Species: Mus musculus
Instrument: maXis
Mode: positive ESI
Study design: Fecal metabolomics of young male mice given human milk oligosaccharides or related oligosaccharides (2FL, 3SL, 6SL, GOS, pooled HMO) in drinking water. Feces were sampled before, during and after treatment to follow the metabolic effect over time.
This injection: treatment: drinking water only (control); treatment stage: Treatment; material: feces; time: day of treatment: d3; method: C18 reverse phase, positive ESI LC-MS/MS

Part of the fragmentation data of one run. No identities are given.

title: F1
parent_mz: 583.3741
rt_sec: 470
MZ | Relative
:-: | :-:
91.942 | 6.86
108.088 | 6.86
117.102 | 7.65
141.028 | 7.06
175.113 | 7.16
301.142 | 6.96
389.244 | 13.02
447.245 | 8.05
539.254 | 7.45
554.362 | 12.72
554.783 | 6.86
554.879 | 10.64
563.343 | 8.84
583.372 | 100.00
END

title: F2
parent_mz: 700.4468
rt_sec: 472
MZ | Relative
:-: | :-:
103.038 | 4.86
117.091 | 12.95
175.132 | 7.18
177.118 | 4.09
305.156 | 4.50
313.200 | 7.59
327.223 | 10.41
328.232 | 4.72
372.217 | 4.91
373.230 | 11.18
378.330 | 5.95
487.317 | 4.54
681.403 | 4.41
700.447 | 100.00
END

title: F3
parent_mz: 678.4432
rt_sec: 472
MZ | Relative
:-: | :-:
108.085 | 8.90
115.075 | 4.41
117.091 | 11.37
175.135 | 5.60
233.174 | 4.61
234.179 | 4.74
305.242 | 13.51
306.249 | 5.65
348.287 | 12.36
349.234 | 4.99
349.281 | 4.20
351.249 | 100.00
352.254 | 22.74
389.254 | 4.20
END

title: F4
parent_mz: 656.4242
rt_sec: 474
MZ | Relative
:-: | :-:
103.039 | 3.70
108.085 | 7.36
115.075 | 5.67
117.093 | 5.10
157.124 | 6.37
175.130 | 4.94
331.224 | 5.93
351.249 | 5.42
361.191 | 4.27
419.223 | 4.75
477.258 | 5.07
593.348 | 4.30
628.419 | 5.93
656.419 | 100.00
END

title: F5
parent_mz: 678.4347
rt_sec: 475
MZ | Relative
:-: | :-:
103.037 | 6.31
117.089 | 5.16
244.173 | 3.70
305.245 | 15.10
306.248 | 4.46
347.163 | 4.12
349.270 | 6.42
350.268 | 4.57
351.250 | 100.00
352.252 | 25.05
353.254 | 6.10
413.271 | 3.38
649.421 | 3.70
678.434 | 70.02
END

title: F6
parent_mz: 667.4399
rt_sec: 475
MZ | Relative
:-: | :-:
103.039 | 48.83
121.107 | 69.29
175.134 | 43.26
313.198 | 53.47
341.215 | 49.29
347.169 | 54.88
373.237 | 53.96
405.209 | 55.37
447.288 | 65.14
463.271 | 55.81
503.370 | 42.80
521.291 | 56.30
579.335 | 66.06
637.367 | 100.00
END

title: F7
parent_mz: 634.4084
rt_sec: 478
MZ | Relative
:-: | :-:
161.082 | 3.98
175.134 | 3.62
317.154 | 4.24
351.247 | 5.90
359.174 | 3.44
389.255 | 6.19
433.234 | 3.22
434.248 | 3.33
491.316 | 3.73
605.401 | 4.78
606.427 | 3.48
608.362 | 3.26
631.438 | 3.51
634.407 | 100.00
END

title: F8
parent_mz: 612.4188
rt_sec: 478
MZ | Relative
:-: | :-:
84.048 | 58.85
87.046 | 64.51
103.039 | 54.83
108.084 | 100.00
115.074 | 93.50
175.135 | 62.90
235.183 | 57.24
255.165 | 61.26
280.226 | 59.65
291.218 | 79.83
313.202 | 69.37
552.720 | 58.04
583.376 | 85.46
584.402 | 86.26
END

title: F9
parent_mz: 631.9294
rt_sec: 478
MZ | Relative
:-: | :-:
103.038 | 73.00
108.083 | 68.80
301.140 | 100.00
302.141 | 51.32
332.216 | 52.93
337.233 | 50.78
351.249 | 69.34
353.231 | 50.78
433.242 | 55.03
491.283 | 77.25
599.408 | 64.55
605.393 | 63.48
607.363 | 65.09
628.913 | 66.11
END

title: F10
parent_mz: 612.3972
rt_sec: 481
MZ | Relative
:-: | :-:
132.092 | 4.53
153.141 | 4.53
186.122 | 4.78
199.145 | 4.93
255.157 | 4.68
279.227 | 4.22
331.210 | 4.78
355.220 | 3.97
389.222 | 5.65
505.308 | 6.00
583.395 | 12.26
583.888 | 7.32
584.391 | 4.78
612.397 | 100.00
END

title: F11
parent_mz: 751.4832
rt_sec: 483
MZ | Relative
:-: | :-:
117.089 | 12.56
133.062 | 7.82
133.086 | 10.90
139.085 | 6.77
157.124 | 7.82
175.133 | 10.00
184.074 | 12.48
186.123 | 7.14
233.176 | 7.67
247.205 | 6.99
291.218 | 10.53
389.249 | 8.20
722.994 | 6.99
751.480 | 100.00
END

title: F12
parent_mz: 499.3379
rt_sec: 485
MZ | Relative
:-: | :-:
95.083 | 6.54
161.134 | 6.25
168.959 | 7.12
189.048 | 7.31
189.124 | 6.25
205.084 | 10.00
324.006 | 6.45
455.355 | 6.45
458.320 | 7.40
475.385 | 6.25
482.322 | 8.94
497.313 | 8.17
497.357 | 10.77
499.338 | 100.00
END

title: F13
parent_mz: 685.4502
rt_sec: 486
MZ | Relative
:-: | :-:
87.043 | 52.42
99.081 | 66.30
103.039 | 42.02
115.073 | 41.33
117.089 | 100.00
131.068 | 41.33
157.124 | 45.48
175.133 | 71.53
293.210 | 42.37
362.192 | 37.86
389.248 | 71.86
563.372 | 38.55
652.385 | 46.86
656.439 | 56.61
END

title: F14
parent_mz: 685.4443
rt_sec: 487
MZ | Relative
:-: | :-:
103.036 | 2.60
108.085 | 3.25
117.091 | 3.79
303.144 | 3.25
354.074 | 2.89
361.183 | 4.58
389.250 | 2.79
419.229 | 5.08
651.390 | 3.18
656.376 | 3.00
656.430 | 2.87
656.939 | 2.64
683.936 | 2.52
685.441 | 100.00
END

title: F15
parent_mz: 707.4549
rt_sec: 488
MZ | Relative
:-: | :-:
87.045 | 6.38
108.088 | 6.04
117.091 | 11.94
131.068 | 8.75
133.084 | 8.26
157.122 | 10.48
184.077 | 6.80
313.200 | 9.58
325.279 | 7.70
359.227 | 6.11
566.552 | 7.50
609.383 | 6.59
705.440 | 9.51
707.451 | 100.00
END

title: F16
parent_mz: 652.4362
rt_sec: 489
MZ | Relative
:-: | :-:
103.039 | 100.00
115.075 | 32.15
157.121 | 30.47
233.177 | 23.38
351.250 | 35.69
375.198 | 52.59
376.200 | 42.38
433.244 | 40.50
447.295 | 28.17
491.282 | 39.45
492.282 | 37.57
549.326 | 30.47
550.328 | 27.34
607.371 | 64.70
END

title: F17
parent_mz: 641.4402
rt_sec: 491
MZ | Relative
:-: | :-:
79.065 | 38.93
87.043 | 80.73
115.074 | 66.31
117.051 | 59.61
117.090 | 53.83
133.086 | 63.91
171.102 | 36.06
173.124 | 37.01
262.194 | 38.45
283.262 | 40.84
331.173 | 51.92
432.777 | 39.41
583.416 | 38.93
612.413 | 100.00
END

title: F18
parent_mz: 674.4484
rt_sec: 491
MZ | Relative
:-: | :-:
233.171 | 61.04
362.183 | 50.59
370.126 | 46.51
372.186 | 47.68
373.276 | 56.40
389.257 | 71.53
403.229 | 62.21
447.291 | 65.67
477.275 | 100.00
536.303 | 48.27
641.413 | 57.57
641.937 | 50.00
651.390 | 53.47
672.411 | 52.93
END

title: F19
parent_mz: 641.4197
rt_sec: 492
MZ | Relative
:-: | :-:
99.083 | 4.67
115.074 | 10.96
117.053 | 8.51
157.121 | 9.95
327.232 | 4.67
343.226 | 4.61
366.140 | 4.61
391.236 | 4.97
447.253 | 7.13
612.411 | 13.06
612.914 | 14.98
621.378 | 6.29
639.473 | 5.15
641.414 | 100.00
END

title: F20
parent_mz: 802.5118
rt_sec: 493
MZ | Relative
:-: | :-:
115.078 | 7.69
117.093 | 12.08
137.104 | 13.78
175.133 | 10.19
184.083 | 7.99
186.126 | 13.39
215.144 | 11.29
233.171 | 8.79
289.163 | 8.99
389.251 | 10.89
429.285 | 8.09
498.147 | 8.69
769.479 | 8.39
802.514 | 100.00
END

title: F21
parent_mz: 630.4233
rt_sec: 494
MZ | Relative
:-: | :-:
117.054 | 24.73
117.090 | 32.54
133.084 | 24.73
138.053 | 22.13
175.134 | 25.17
302.149 | 22.13
327.231 | 23.43
389.218 | 24.29
447.254 | 100.00
448.272 | 21.04
505.297 | 52.49
563.339 | 49.68
621.382 | 49.02
622.391 | 33.18
END

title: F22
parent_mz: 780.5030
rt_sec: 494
MZ | Relative
:-: | :-:
99.080 | 5.70
101.095 | 7.80
108.084 | 13.65
117.091 | 5.31
175.133 | 6.04
186.121 | 8.23
233.171 | 4.09
331.209 | 4.39
377.183 | 4.19
389.250 | 5.55
447.288 | 7.46
751.489 | 4.48
778.575 | 4.09
780.502 | 100.00
END

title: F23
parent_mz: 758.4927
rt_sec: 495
MZ | Relative
:-: | :-:
101.097 | 6.96
103.037 | 6.37
108.085 | 8.86
115.077 | 6.03
117.053 | 3.71
117.090 | 12.02
131.068 | 4.39
157.102 | 3.84
168.079 | 3.71
175.134 | 7.26
233.176 | 6.87
681.406 | 5.02
682.400 | 3.80
758.486 | 100.00
END

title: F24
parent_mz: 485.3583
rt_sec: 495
MZ | Relative
:-: | :-:
137.050 | 4.85
140.055 | 4.24
161.054 | 4.72
213.158 | 4.00
228.228 | 4.72
256.276 | 4.00
257.161 | 4.06
289.139 | 3.94
323.973 | 4.06
385.251 | 4.24
387.277 | 3.88
476.556 | 4.30
483.379 | 8.00
485.359 | 100.00
END

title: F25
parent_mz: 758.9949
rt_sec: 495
MZ | Relative
:-: | :-:
97.067 | 6.26
108.084 | 10.90
117.093 | 12.72
175.133 | 7.03
235.121 | 4.40
293.165 | 5.26
377.220 | 5.93
481.112 | 4.30
505.331 | 4.97
565.332 | 4.50
730.002 | 7.17
739.441 | 5.07
756.963 | 4.45
758.990 | 100.00
END

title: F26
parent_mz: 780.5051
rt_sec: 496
MZ | Relative
:-: | :-:
115.072 | 6.35
117.090 | 13.92
131.066 | 6.17
157.120 | 6.41
186.124 | 5.63
233.174 | 11.01
313.202 | 6.71
389.250 | 7.20
447.290 | 5.93
493.257 | 7.81
551.291 | 5.69
667.390 | 6.41
751.495 | 7.26
780.500 | 100.00
END

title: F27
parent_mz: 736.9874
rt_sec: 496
MZ | Relative
:-: | :-:
97.067 | 5.80
100.082 | 3.63
103.038 | 5.92
108.086 | 8.25
117.092 | 7.72
175.132 | 7.83
235.117 | 4.93
351.248 | 5.12
387.240 | 3.86
447.298 | 4.28
638.364 | 4.58
707.478 | 3.78
707.974 | 5.00
736.977 | 100.00
END

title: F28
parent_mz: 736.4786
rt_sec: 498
MZ | Relative
:-: | :-:
103.037 | 5.96
108.083 | 3.78
115.073 | 4.25
117.090 | 7.52
157.116 | 4.38
175.136 | 3.22
186.124 | 3.27
233.177 | 5.99
390.250 | 3.35
505.329 | 3.46
579.345 | 3.19
695.407 | 3.56
707.467 | 6.73
736.473 | 100.00
END

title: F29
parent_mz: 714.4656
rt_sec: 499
MZ | Relative
:-: | :-:
108.086 | 3.13
115.077 | 2.48
117.091 | 4.20
163.093 | 2.46
175.132 | 2.51
205.115 | 2.34
233.174 | 2.87
249.127 | 2.38
419.222 | 6.16
685.458 | 2.20
685.967 | 3.76
686.470 | 2.20
711.424 | 2.38
714.462 | 100.00
END

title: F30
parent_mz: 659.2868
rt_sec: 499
MZ | Relative
:-: | :-:
115.073 | 20.81
117.055 | 12.82
188.098 | 13.70
314.103 | 13.53
333.282 | 20.29
354.080 | 19.93
389.242 | 16.37
403.173 | 13.34
448.292 | 12.28
521.142 | 12.46
623.397 | 12.46
656.442 | 19.04
656.934 | 25.27
659.288 | 100.00
END

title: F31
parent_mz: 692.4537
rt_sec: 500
MZ | Relative
:-: | :-:
87.042 | 2.68
103.037 | 5.14
108.085 | 6.44
117.091 | 8.14
137.106 | 2.46
175.133 | 3.59
375.196 | 2.66
433.243 | 2.36
549.320 | 2.61
607.370 | 3.42
663.451 | 2.40
663.942 | 2.38
664.450 | 2.94
692.452 | 100.00
END

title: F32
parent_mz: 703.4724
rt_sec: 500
MZ | Relative
:-: | :-:
103.039 | 45.29
117.091 | 50.44
184.072 | 54.39
205.108 | 40.11
343.172 | 45.90
419.224 | 60.21
477.267 | 54.39
535.306 | 60.79
593.353 | 56.25
651.392 | 46.51
652.398 | 38.60
659.283 | 100.00
660.284 | 47.41
661.320 | 36.77
END

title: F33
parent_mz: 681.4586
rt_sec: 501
MZ | Relative
:-: | :-:
103.040 | 50.29
115.074 | 39.18
117.093 | 43.80
161.081 | 38.82
175.134 | 43.07
219.126 | 30.86
351.245 | 26.25
357.189 | 35.30
375.202 | 63.96
433.240 | 100.00
491.282 | 69.48
549.319 | 57.32
665.400 | 42.33
666.414 | 29.20
END

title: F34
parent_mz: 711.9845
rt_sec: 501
MZ | Relative
:-: | :-:
79.067 | 57.57
108.085 | 87.79
117.089 | 100.00
155.073 | 48.27
176.131 | 54.64
195.152 | 55.22
313.205 | 74.41
429.297 | 63.38
448.289 | 45.92
593.353 | 89.55
685.959 | 63.96
707.149 | 47.68
708.977 | 97.07
709.449 | 79.64
END

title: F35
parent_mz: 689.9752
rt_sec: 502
MZ | Relative
:-: | :-:
117.091 | 75.93
121.926 | 51.86
157.102 | 53.08
175.137 | 98.78
184.070 | 100.00
233.170 | 65.43
332.210 | 66.65
355.266 | 58.64
389.255 | 65.43
433.242 | 61.13
454.298 | 52.49
491.297 | 57.42
549.334 | 55.57
607.369 | 80.86
END

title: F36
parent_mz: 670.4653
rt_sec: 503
MZ | Relative
:-: | :-:
79.065 | 53.59
87.044 | 93.35
103.044 | 52.40
108.088 | 92.75
115.077 | 84.30
117.090 | 100.00
147.106 | 51.80
175.134 | 66.87
233.177 | 59.62
343.222 | 57.82
447.256 | 56.62
477.310 | 63.81
642.438 | 62.01
667.457 | 62.61
END

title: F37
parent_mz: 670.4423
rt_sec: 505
MZ | Relative
:-: | :-:
87.044 | 5.62
108.084 | 4.91
115.078 | 5.53
117.092 | 11.89
175.134 | 3.67
255.156 | 3.96
273.171 | 5.24
389.216 | 5.53
389.252 | 5.74
447.257 | 4.42
487.320 | 3.63
641.432 | 9.83
641.944 | 6.93
670.440 | 100.00
END

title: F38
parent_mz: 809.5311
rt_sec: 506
MZ | Relative
:-: | :-:
103.039 | 5.11
117.092 | 9.56
157.103 | 5.92
175.135 | 4.88
233.176 | 6.73
331.216 | 5.40
371.237 | 6.16
377.177 | 4.40
447.301 | 6.06
552.538 | 7.81
563.381 | 4.97
595.366 | 4.59
780.530 | 5.82
809.529 | 100.00
END

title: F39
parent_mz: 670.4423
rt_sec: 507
MZ | Relative
:-: | :-:
117.092 | 3.22
175.131 | 3.73
371.215 | 3.26
389.251 | 3.55
447.257 | 5.09
447.307 | 9.48
505.300 | 5.27
535.344 | 3.37
621.423 | 4.03
641.447 | 5.31
641.938 | 9.30
667.415 | 3.84
668.416 | 5.75
670.440 | 100.00
END

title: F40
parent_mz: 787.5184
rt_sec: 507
MZ | Relative
:-: | :-:
89.063 | 3.54
99.084 | 3.91
108.088 | 7.26
115.076 | 4.50
117.092 | 8.29
157.124 | 4.42
175.135 | 4.98
233.173 | 3.80
389.255 | 6.12
391.196 | 3.72
449.278 | 3.80
479.286 | 4.09
758.514 | 3.94
787.515 | 100.00
END

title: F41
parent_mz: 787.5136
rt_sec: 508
MZ | Relative
:-: | :-:
87.042 | 8.07
99.083 | 7.32
117.090 | 14.22
131.069 | 9.09
157.125 | 7.59
175.135 | 10.47
176.136 | 6.90
233.176 | 14.00
331.212 | 6.20
389.249 | 6.84
447.298 | 6.52
564.393 | 6.41
565.323 | 6.68
787.513 | 100.00
END

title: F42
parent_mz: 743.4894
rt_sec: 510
MZ | Relative
:-: | :-:
108.086 | 4.09
157.126 | 3.23
186.124 | 2.74
233.172 | 4.44
389.253 | 4.38
419.223 | 5.63
447.290 | 3.67
477.273 | 3.85
593.352 | 4.74
593.389 | 2.80
709.435 | 2.98
714.479 | 2.98
714.989 | 3.21
743.484 | 100.00
END

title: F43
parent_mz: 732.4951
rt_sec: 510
MZ | Relative
:-: | :-:
99.080 | 66.75
103.041 | 72.22
117.094 | 78.91
147.066 | 37.48
175.133 | 35.23
361.186 | 62.30
419.225 | 82.86
448.296 | 41.19
535.308 | 88.82
536.306 | 47.39
593.350 | 100.00
651.402 | 49.12
709.438 | 52.59
729.473 | 63.53
END

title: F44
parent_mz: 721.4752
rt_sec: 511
MZ | Relative
:-: | :-:
103.040 | 2.31
108.087 | 2.71
117.091 | 4.91
137.105 | 2.17
157.122 | 2.22
175.133 | 2.44
184.074 | 2.05
233.175 | 4.93
259.114 | 2.28
375.199 | 3.47
433.239 | 2.40
505.337 | 2.24
692.473 | 2.10
721.473 | 100.00
END

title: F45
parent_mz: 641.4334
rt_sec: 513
MZ | Relative
:-: | :-:
114.021 | 2.72
117.091 | 4.01
175.129 | 3.36
313.197 | 5.33
329.179 | 3.16
371.238 | 3.19
389.253 | 3.23
403.344 | 2.82
429.285 | 3.50
447.292 | 4.52
505.332 | 4.55
506.335 | 3.53
621.414 | 3.23
641.433 | 100.00
END

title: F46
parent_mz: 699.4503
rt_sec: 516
MZ | Relative
:-: | :-:
117.092 | 3.75
175.131 | 4.75
184.072 | 14.84
186.118 | 3.38
313.192 | 3.87
327.222 | 3.58
331.170 | 5.79
389.209 | 3.84
419.253 | 5.16
447.248 | 4.07
447.282 | 5.87
670.443 | 11.08
671.444 | 4.67
699.451 | 100.00
END

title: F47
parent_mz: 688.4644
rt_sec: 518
MZ | Relative
:-: | :-:
115.075 | 86.47
117.054 | 97.95
117.089 | 97.95
157.120 | 68.02
175.095 | 56.15
233.174 | 58.59
313.159 | 63.53
313.198 | 81.15
389.215 | 75.00
389.251 | 74.17
445.236 | 59.42
447.252 | 74.61
563.334 | 100.00
679.420 | 99.17
END

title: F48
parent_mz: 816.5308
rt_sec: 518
MZ | Relative
:-: | :-:
103.040 | 4.06
115.077 | 4.76
117.057 | 3.35
117.089 | 8.20
157.119 | 4.21
175.133 | 8.30
176.138 | 4.28
186.122 | 7.82
275.109 | 3.48
389.246 | 6.41
447.291 | 5.97
553.536 | 3.38
739.440 | 4.98
816.530 | 100.00
END

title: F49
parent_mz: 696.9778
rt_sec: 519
MZ | Relative
:-: | :-:
115.073 | 100.00
117.051 | 60.30
117.091 | 69.58
175.132 | 67.38
177.119 | 81.54
255.160 | 58.15
343.219 | 79.88
389.212 | 58.15
389.246 | 53.81
447.281 | 85.89
563.348 | 58.15
670.451 | 64.11
671.448 | 55.42
693.470 | 91.31
END

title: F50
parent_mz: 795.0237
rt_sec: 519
MZ | Relative
:-: | :-:
99.080 | 4.81
103.039 | 7.68
108.085 | 5.73
115.075 | 5.54
117.091 | 7.89
118.094 | 3.50
175.133 | 9.29
186.124 | 3.69
197.116 | 3.44
447.300 | 4.45
505.329 | 3.69
695.420 | 4.08
766.509 | 3.96
795.022 | 100.00
END

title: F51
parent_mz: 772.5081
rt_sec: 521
MZ | Relative
:-: | :-:
99.081 | 3.04
103.040 | 4.62
108.085 | 5.07
115.076 | 3.92
117.092 | 4.76
157.122 | 3.81
175.131 | 4.78
186.128 | 4.08
233.174 | 4.06
263.154 | 3.08
331.207 | 2.79
744.005 | 2.87
767.474 | 4.68
772.507 | 100.00
END

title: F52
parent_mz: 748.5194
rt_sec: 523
MZ | Relative
:-: | :-:
103.042 | 51.48
115.078 | 48.49
117.091 | 100.00
175.133 | 66.22
177.113 | 44.48
255.158 | 46.82
331.209 | 90.95
389.250 | 73.92
433.249 | 48.81
447.297 | 60.51
549.324 | 50.84
665.411 | 52.16
721.501 | 67.89
744.507 | 50.16
END

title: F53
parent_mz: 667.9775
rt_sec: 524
MZ | Relative
:-: | :-:
117.091 | 87.21
175.134 | 60.60
186.129 | 41.24
197.115 | 41.97
371.240 | 52.20
389.254 | 100.00
390.256 | 42.33
429.281 | 41.24
447.291 | 47.07
454.255 | 50.00
505.336 | 69.34
563.376 | 58.40
621.421 | 51.46
664.746 | 49.27
END

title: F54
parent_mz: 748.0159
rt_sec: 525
MZ | Relative
:-: | :-:
117.091 | 100.00
175.132 | 50.26
215.176 | 57.75
233.171 | 52.40
241.044 | 49.19
375.203 | 67.36
389.244 | 60.42
433.231 | 49.74
447.296 | 62.04
448.296 | 58.28
491.286 | 99.48
703.800 | 47.60
744.518 | 63.66
745.014 | 73.79
END

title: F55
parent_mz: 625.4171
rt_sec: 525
MZ | Relative
:-: | :-:
125.992 | 2.63
186.965 | 2.49
331.956 | 3.59
393.970 | 5.16
455.988 | 3.72
475.997 | 2.79
477.992 | 6.38
540.009 | 13.51
541.010 | 4.93
558.017 | 3.63
559.018 | 2.93
622.032 | 100.00
623.035 | 34.16
623.394 | 3.48
END

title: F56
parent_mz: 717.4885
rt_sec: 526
MZ | Relative
:-: | :-:
99.080 | 80.27
115.076 | 69.34
117.054 | 55.47
117.090 | 92.87
175.133 | 58.40
233.172 | 64.31
313.198 | 60.11
389.218 | 100.00
389.252 | 58.84
447.254 | 99.17
448.260 | 58.84
505.296 | 86.13
677.411 | 52.54
715.487 | 67.63
END

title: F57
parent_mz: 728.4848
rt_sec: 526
MZ | Relative
:-: | :-:
115.077 | 3.30
117.055 | 3.41
117.090 | 4.69
175.132 | 7.14
186.105 | 4.28
331.208 | 3.08
389.214 | 7.06
389.252 | 4.85
447.295 | 5.01
545.370 | 4.14
621.419 | 3.87
679.431 | 5.18
699.478 | 5.70
728.480 | 100.00
END

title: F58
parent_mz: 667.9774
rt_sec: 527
MZ | Relative
:-: | :-:
115.073 | 32.84
117.090 | 100.00
157.126 | 46.51
175.134 | 40.72
177.120 | 37.38
186.124 | 34.64
233.178 | 36.18
389.251 | 38.31
447.289 | 39.50
505.335 | 78.42
563.376 | 41.33
621.417 | 45.00
664.421 | 99.07
665.092 | 70.80
END

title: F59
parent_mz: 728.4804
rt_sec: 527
MZ | Relative
:-: | :-:
99.082 | 2.87
103.038 | 2.82
108.084 | 2.95
115.077 | 4.38
117.093 | 3.67
175.134 | 7.24
313.196 | 2.80
507.313 | 3.00
621.378 | 3.69
673.781 | 3.04
679.420 | 3.56
699.481 | 4.80
699.981 | 5.47
728.480 | 100.00
END

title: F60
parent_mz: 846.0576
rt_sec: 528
MZ | Relative
:-: | :-:
87.044 | 5.98
108.085 | 8.02
116.078 | 5.98
117.092 | 10.65
175.131 | 6.67
186.124 | 8.30
333.152 | 7.13
389.253 | 7.00
449.240 | 5.14
621.423 | 4.77
679.478 | 5.93
739.446 | 5.37
844.551 | 4.86
846.057 | 100.00
END

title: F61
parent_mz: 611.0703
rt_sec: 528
MZ | Relative
:-: | :-:
117.088 | 22.77
331.203 | 14.38
371.240 | 20.12
382.226 | 15.50
389.246 | 33.37
393.211 | 19.69
447.293 | 16.35
476.979 | 14.94
505.325 | 17.32
555.333 | 15.09
563.374 | 17.46
564.396 | 20.81
567.335 | 15.50
611.067 | 100.00
END

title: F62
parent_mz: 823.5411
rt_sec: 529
MZ | Relative
:-: | :-:
103.039 | 6.05
108.085 | 6.57
117.089 | 8.97
157.125 | 4.14
175.133 | 7.08
176.136 | 3.74
233.179 | 4.37
255.159 | 4.17
291.211 | 3.65
389.256 | 4.37
405.207 | 4.11
505.335 | 4.37
811.509 | 5.57
823.541 | 100.00
END

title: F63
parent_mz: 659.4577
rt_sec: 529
MZ | Relative
:-: | :-:
87.043 | 70.17
117.054 | 80.65
117.091 | 97.93
133.087 | 71.21
157.123 | 100.00
175.134 | 74.36
233.173 | 75.93
313.197 | 79.62
389.301 | 61.81
391.240 | 61.81
447.292 | 85.92
487.327 | 87.99
596.070 | 65.45
656.742 | 70.17
END

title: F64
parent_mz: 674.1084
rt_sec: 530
MZ | Relative
:-: | :-:
117.092 | 17.04
133.088 | 16.14
166.088 | 17.41
339.171 | 16.78
343.216 | 20.75
349.188 | 16.40
498.317 | 15.50
563.372 | 17.68
565.361 | 16.26
641.431 | 16.52
670.457 | 43.42
670.955 | 68.64
671.457 | 35.36
674.103 | 100.00
END

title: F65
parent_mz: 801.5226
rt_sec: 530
MZ | Relative
:-: | :-:
87.044 | 5.34
103.037 | 3.46
108.085 | 5.34
117.089 | 14.60
159.136 | 3.27
175.133 | 4.32
186.123 | 5.17
233.174 | 4.93
361.184 | 3.36
389.250 | 4.95
447.290 | 4.24
593.346 | 3.85
773.022 | 3.34
801.523 | 100.00
END

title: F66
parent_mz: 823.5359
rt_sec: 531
MZ | Relative
:-: | :-:
115.072 | 3.85
117.090 | 3.95
157.120 | 3.88
175.136 | 5.89
186.124 | 4.62
206.138 | 5.69
233.174 | 4.33
291.214 | 3.91
331.214 | 5.37
389.252 | 9.54
447.285 | 4.50
563.371 | 4.37
753.459 | 4.17
823.535 | 100.00
END

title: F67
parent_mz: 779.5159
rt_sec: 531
MZ | Relative
:-: | :-:
87.042 | 3.05
99.082 | 4.35
101.099 | 3.51
108.084 | 7.09
115.074 | 3.19
117.089 | 6.14
157.125 | 2.91
175.131 | 6.51
186.121 | 4.02
313.197 | 3.19
447.280 | 3.81
724.451 | 4.00
750.520 | 5.51
779.509 | 100.00
END

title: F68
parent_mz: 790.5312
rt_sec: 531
MZ | Relative
:-: | :-:
115.073 | 39.87
117.090 | 58.69
172.087 | 59.52
186.122 | 35.33
285.130 | 36.77
361.181 | 32.23
371.236 | 40.28
419.226 | 42.97
420.225 | 53.32
709.436 | 73.14
767.475 | 48.34
787.519 | 100.00
788.020 | 45.24
788.524 | 38.65
END

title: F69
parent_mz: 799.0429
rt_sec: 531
MZ | Relative
:-: | :-:
103.037 | 45.04
117.090 | 84.96
157.102 | 54.59
157.121 | 42.85
172.089 | 47.61
175.133 | 78.37
205.106 | 53.12
233.173 | 57.52
244.170 | 44.31
291.217 | 50.54
535.293 | 50.93
563.372 | 100.00
651.382 | 50.20
709.437 | 59.33
END

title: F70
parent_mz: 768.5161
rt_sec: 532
MZ | Relative
:-: | :-:
117.090 | 55.18
157.122 | 35.03
161.080 | 42.26
219.118 | 47.17
375.197 | 57.71
433.237 | 51.07
491.278 | 62.65
607.362 | 63.04
665.399 | 100.00
723.444 | 60.25
765.504 | 47.75
766.009 | 48.34
766.507 | 34.84
766.830 | 63.43
END

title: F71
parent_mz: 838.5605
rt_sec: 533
MZ | Relative
:-: | :-:
115.077 | 4.39
117.090 | 14.61
157.122 | 7.65
175.131 | 6.06
233.172 | 7.26
319.176 | 5.17
389.246 | 4.82
447.287 | 4.70
505.324 | 4.58
551.337 | 4.31
552.334 | 4.74
563.373 | 6.84
667.419 | 6.52
838.559 | 100.00
END

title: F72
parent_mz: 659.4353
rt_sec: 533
MZ | Relative
:-: | :-:
87.041 | 44.89
99.080 | 47.82
115.072 | 46.36
117.090 | 100.00
133.084 | 44.18
146.089 | 55.14
175.133 | 55.14
389.247 | 51.13
393.200 | 48.92
447.293 | 71.92
469.261 | 46.72
607.387 | 55.48
656.376 | 45.25
656.726 | 47.46
END

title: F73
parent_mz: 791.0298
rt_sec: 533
MZ | Relative
:-: | :-:
103.036 | 45.04
117.088 | 55.76
147.064 | 77.69
157.121 | 69.82
175.131 | 100.00
390.250 | 42.97
419.223 | 56.59
477.269 | 45.87
593.342 | 61.13
621.415 | 75.63
651.396 | 64.89
709.431 | 66.94
767.480 | 76.86
768.501 | 49.17
END

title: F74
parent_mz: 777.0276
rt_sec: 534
MZ | Relative
:-: | :-:
115.074 | 46.04
117.089 | 67.19
157.121 | 63.04
175.132 | 55.08
186.125 | 49.44
233.173 | 61.87
375.197 | 56.98
433.232 | 100.00
447.288 | 54.74
491.278 | 47.56
505.324 | 63.38
506.326 | 53.56
750.504 | 52.83
773.517 | 46.41
END

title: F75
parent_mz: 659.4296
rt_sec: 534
MZ | Relative
:-: | :-:
89.058 | 11.92
103.037 | 10.10
108.081 | 13.20
115.077 | 16.75
117.090 | 19.92
389.247 | 12.38
433.272 | 12.46
447.292 | 16.47
505.327 | 10.19
563.376 | 12.29
597.341 | 13.46
607.398 | 8.83
622.415 | 9.64
659.423 | 100.00
END

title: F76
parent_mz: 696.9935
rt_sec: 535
MZ | Relative
:-: | :-:
108.083 | 54.83
117.090 | 83.45
175.132 | 63.13
186.123 | 52.00
233.172 | 44.29
291.218 | 40.58
313.194 | 70.56
331.206 | 62.84
389.246 | 69.73
445.272 | 51.12
447.289 | 100.00
505.336 | 51.42
563.368 | 45.43
621.410 | 51.42
END

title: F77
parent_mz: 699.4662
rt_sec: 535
MZ | Relative
:-: | :-:
115.073 | 1.86
117.090 | 4.50
157.123 | 1.68
175.131 | 2.71
184.071 | 2.50
233.173 | 3.02
313.197 | 2.77
371.236 | 1.77
389.246 | 4.17
447.286 | 4.76
505.330 | 3.70
506.333 | 2.61
563.367 | 2.40
699.466 | 100.00
END

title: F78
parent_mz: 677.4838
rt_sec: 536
MZ | Relative
:-: | :-:
87.046 | 32.01
103.036 | 27.20
108.083 | 67.14
115.074 | 100.00
117.088 | 94.58
157.121 | 29.71
175.131 | 66.94
233.177 | 28.66
235.117 | 26.15
410.220 | 25.51
673.752 | 26.98
674.097 | 24.06
674.432 | 54.20
674.771 | 55.42
END

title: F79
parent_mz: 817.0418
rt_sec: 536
MZ | Relative
:-: | :-:
89.060 | 8.20
108.084 | 9.97
115.074 | 6.97
117.086 | 6.43
157.098 | 6.59
175.130 | 6.06
204.148 | 5.90
331.202 | 6.70
425.306 | 6.43
505.324 | 12.76
566.346 | 6.17
681.427 | 6.97
815.514 | 8.20
817.039 | 100.00
END

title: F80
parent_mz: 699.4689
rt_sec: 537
MZ | Relative
:-: | :-:
115.073 | 3.73
117.091 | 7.28
133.084 | 4.63
144.076 | 2.50
157.121 | 2.99
175.131 | 3.14
177.110 | 2.48
184.074 | 2.58
313.197 | 3.09
319.172 | 2.67
389.244 | 3.26
447.287 | 7.10
505.327 | 4.61
699.468 | 100.00
END

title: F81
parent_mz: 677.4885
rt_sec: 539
MZ | Relative
:-: | :-:
87.044 | 59.62
99.080 | 95.90
103.040 | 50.49
108.086 | 62.16
115.075 | 100.00
117.091 | 95.26
133.085 | 83.30
157.125 | 42.58
175.134 | 89.60
177.108 | 45.75
233.172 | 39.43
351.246 | 45.12
393.207 | 51.42
407.229 | 52.34
END

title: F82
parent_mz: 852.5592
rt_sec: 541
MZ | Relative
:-: | :-:
103.039 | 4.97
108.084 | 5.09
117.090 | 5.71
157.124 | 9.20
175.130 | 4.43
186.123 | 6.94
233.172 | 6.04
249.135 | 4.93
273.182 | 5.50
447.286 | 10.06
505.334 | 4.56
564.375 | 4.43
637.389 | 4.97
852.558 | 100.00
END

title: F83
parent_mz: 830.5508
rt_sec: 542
MZ | Relative
:-: | :-:
115.073 | 12.11
117.089 | 8.19
157.121 | 4.75
175.132 | 9.75
177.119 | 4.58
186.124 | 4.72
234.175 | 4.65
303.137 | 6.14
331.206 | 5.17
371.239 | 5.03
389.249 | 7.46
505.335 | 5.10
651.396 | 5.62
830.547 | 100.00
END

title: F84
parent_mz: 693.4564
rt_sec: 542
MZ | Relative
:-: | :-:
99.078 | 14.09
103.038 | 16.52
115.074 | 15.82
117.091 | 23.44
186.124 | 13.98
221.148 | 13.28
367.214 | 14.66
389.252 | 15.25
447.295 | 14.43
505.348 | 15.12
506.303 | 14.89
563.374 | 14.09
619.396 | 13.28
693.451 | 100.00
END

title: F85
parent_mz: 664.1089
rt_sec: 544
MZ | Relative
:-: | :-:
87.045 | 20.49
103.039 | 20.10
115.077 | 15.53
117.091 | 24.79
133.086 | 43.84
157.123 | 26.37
173.077 | 15.79
177.108 | 15.27
179.118 | 23.89
233.181 | 17.75
382.717 | 16.58
551.346 | 17.36
585.351 | 25.06
664.102 | 100.00
END

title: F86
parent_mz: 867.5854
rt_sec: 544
MZ | Relative
:-: | :-:
108.086 | 6.66
115.074 | 6.03
117.091 | 9.80
157.121 | 8.96
175.132 | 9.10
186.125 | 4.95
233.175 | 6.66
447.292 | 7.22
551.338 | 6.35
609.377 | 4.95
841.537 | 5.44
864.228 | 6.24
864.565 | 6.38
867.582 | 100.00
END

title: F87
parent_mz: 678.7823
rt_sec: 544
MZ | Relative
:-: | :-:
87.048 | 15.07
108.085 | 25.80
115.074 | 14.27
117.089 | 46.91
133.087 | 16.66
157.123 | 19.64
177.116 | 22.14
215.160 | 14.84
351.252 | 17.23
431.273 | 14.04
505.330 | 18.84
520.312 | 20.78
525.286 | 15.19
678.776 | 100.00
END

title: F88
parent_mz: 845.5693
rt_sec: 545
MZ | Relative
:-: | :-:
115.074 | 10.58
117.090 | 10.84
157.121 | 7.70
175.131 | 5.82
177.110 | 4.73
233.174 | 5.02
252.164 | 5.42
389.244 | 8.07
448.289 | 4.87
505.337 | 6.74
565.346 | 4.44
621.415 | 4.41
797.532 | 4.61
845.567 | 100.00
END

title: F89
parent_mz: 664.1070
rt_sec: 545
MZ | Relative
:-: | :-:
87.044 | 70.90
89.060 | 64.72
117.089 | 100.00
157.122 | 59.41
188.102 | 58.58
429.276 | 61.86
437.232 | 65.55
448.291 | 60.66
491.300 | 64.30
505.327 | 89.72
520.315 | 63.93
540.314 | 61.86
563.367 | 58.58
597.340 | 65.55
END

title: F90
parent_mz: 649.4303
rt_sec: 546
MZ | Relative
:-: | :-:
115.076 | 42.24
117.089 | 45.40
133.088 | 100.00
172.106 | 54.62
175.130 | 42.24
177.113 | 46.99
261.130 | 50.18
305.159 | 54.31
396.125 | 46.68
437.233 | 60.64
447.288 | 51.44
461.791 | 47.62
498.816 | 35.88
647.717 | 56.82
END

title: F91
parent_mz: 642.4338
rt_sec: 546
MZ | Relative
:-: | :-:
115.075 | 30.27
117.091 | 46.85
133.085 | 32.96
175.133 | 37.89
233.174 | 35.64
349.185 | 33.64
435.254 | 33.86
447.292 | 39.23
449.266 | 31.40
563.361 | 31.84
595.355 | 32.06
639.741 | 100.00
640.083 | 68.16
640.740 | 44.38
END
